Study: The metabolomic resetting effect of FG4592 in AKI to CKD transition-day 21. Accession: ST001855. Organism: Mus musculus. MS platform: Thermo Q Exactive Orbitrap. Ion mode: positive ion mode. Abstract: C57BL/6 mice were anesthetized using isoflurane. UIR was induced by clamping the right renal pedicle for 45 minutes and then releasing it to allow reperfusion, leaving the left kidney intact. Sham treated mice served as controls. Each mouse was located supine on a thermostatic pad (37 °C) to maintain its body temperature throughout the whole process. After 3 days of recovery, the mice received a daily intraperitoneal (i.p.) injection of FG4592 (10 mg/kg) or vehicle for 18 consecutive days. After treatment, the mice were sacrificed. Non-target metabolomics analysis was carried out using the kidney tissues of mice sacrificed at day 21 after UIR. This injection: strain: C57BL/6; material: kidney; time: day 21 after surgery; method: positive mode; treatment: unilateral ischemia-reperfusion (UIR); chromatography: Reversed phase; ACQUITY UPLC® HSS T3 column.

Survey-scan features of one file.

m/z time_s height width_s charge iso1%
723.6 793 7.8e5 6 - -
167.0 793 3.4e5 32 - -
802.5 793 3.2e5 33 - -
671.5 793 3.0e5 26 1 62
140.1 793 2.9e5 21 - -
132.5 794 3.0e6 80 - -
546.3 794 2.7e6 15 1 34
102.1 794 1.9e6 5 - -
137.0 794 1.4e6 5 - -
437.2 794 1.3e6 6 - -
183.0 794 1.2e6 36 - -
196.0 794 1.2e6 152 - -
358.2 794 9.7e5 9 - -
111.5 794 8.2e5 79 - -
110.5 794 6.9e5 9 - -
109.5 794 6.0e5 24 - -
109.0 794 5.9e5 58 - -
91.5 794 4.9e5 80 - -
102.1 794 4.8e5 12 - -
146.1 794 4.6e5 15 - -
281.2 794 2.7e5 8 - -
415.2 796 1.3e6 6 - -
183.0 796 1.2e6 8 - -
759.6 796 9.9e5 29 - -
132.0 796 7.8e5 11 - -
296.3 796 6.8e5 8 - -
88.1 796 6.7e5 9 - -
125.5 796 3.5e5 40 - -
167.0 796 3.5e5 15 - -
143.0 796 3.3e5 23 - -
114.0 796 3.1e5 51 - -
132.1 797 2.2e6 20 - -
209.1 797 2.1e6 6 - -
137.0 797 1.4e6 9 - -
663.4 797 1.1e6 6 - -
90.5 797 1.0e6 6 - -
680.6 797 5.1e5 18 - -
344.3 797 5.0e5 9 1 33
135.1 797 4.2e5 8 - -
177.1 797 3.5e5 6 - -
298.3 797 2.7e5 11 - -
502.3 797 2.6e5 12 - -
137.1 797 1.9e5 11 - -
218.1 799 2.5e6 6 1 12
398.4 799 1.6e6 6 1 10
314.3 799 1.3e6 6 - -
196.0 799 1.1e6 64 - -
335.2 799 9.6e5 9 - -
198.0 799 9.5e5 96 - -
331.3 799 7.3e5 9 - -
126.1 799 5.1e5 52 - -
392.3 799 4.8e5 8 1 34
141.1 799 4.6e5 11 - -
182.0 799 3.8e5 43 - -
442.4 799 3.1e5 14 - -
483.3 799 3.0e5 18 - -
171.1 800 1.8e6 50 - -
338.3 800 1.7e6 6 - -
358.3 800 1.7e6 9 1 21
207.0 800 1.3e6 68 - -
193.1 800 9.6e5 19 - -
814.7 800 8.2e5 26 - -
226.0 800 8.2e5 42 - -
296.2 800 7.8e5 24 - -
187.0 800 7.4e5 68 - -
784.6 800 6.2e5 24 - -
787.7 800 5.0e5 27 - -
108.0 800 4.6e5 58 - -
200.0 800 4.6e5 53 - -
386.3 800 3.6e5 9 - -
295.2 800 3.1e5 30 - -
174.1 800 2.8e5 25 - -
125.1 800 2.2e5 25 - -
708.5 800 2.2e5 11 - -
182.0 800 2.2e5 55 - -
167.1 800 1.9e5 24 - -
526.3 802 3.1e6 8 1 38
495.2 802 2.7e6 6 - -
185.0 802 1.7e6 77 - -
327.0 802 1.4e6 6 - -
132.0 802 7.3e5 6 - -
358.3 802 7.1e5 6 - -
523.3 802 6.9e5 12 - -
310.2 802 5.8e5 6 - -
341.3 802 3.8e5 24 - -
430.4 802 3.4e5 9 - -
99.0 802 2.6e5 7 - -
256.3 802 2.5e5 9 - -
337.3 802 2.2e5 27 - -
224.1 802 2.2e5 9 - -
160.1 802 2.1e5 27 - -
181.0 804 2.9e6 8 1 5
104.1 804 1.4e6 63 - -
130.5 804 1.0e6 64 - -
344.3 804 7.0e5 8 1 24
153.0 804 4.1e5 18 - -
374.3 804 3.4e5 14 - -
149.1 804 1.9e5 19 - -
462.4 805 2.8e6 8 - -
484.4 805 2.1e6 4 - -
